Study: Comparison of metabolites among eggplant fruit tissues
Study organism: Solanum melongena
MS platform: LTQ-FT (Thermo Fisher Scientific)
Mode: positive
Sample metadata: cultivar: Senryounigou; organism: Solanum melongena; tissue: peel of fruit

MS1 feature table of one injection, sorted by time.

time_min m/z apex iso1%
52.29 235.180 1.3e4 -
52.83 235.181 1.0e4 -
52.93 873.581 6.3e3 -
53.17 871.574 2.7e4 69
53.80 235.180 1.0e4 -
53.95 897.628 4.5e3 -
54.04 282.279 1.1e4 17
54.66 714.552 1.4e4 58
54.71 235.180 1.5e4 4
54.75 1132.740 1.6e4 80
54.85 235.180 1.1e4 -
54.89 613.483 7.5e3 37
54.89 792.563 5.0e3 70
55.14 235.180 1.0e4 -
55.14 1101.695 4.4e3 -
55.43 1123.706 5.2e3 -
55.53 235.180 1.1e4 -
55.83 235.180 9.6e3 -
56.57 714.552 1.2e4 52
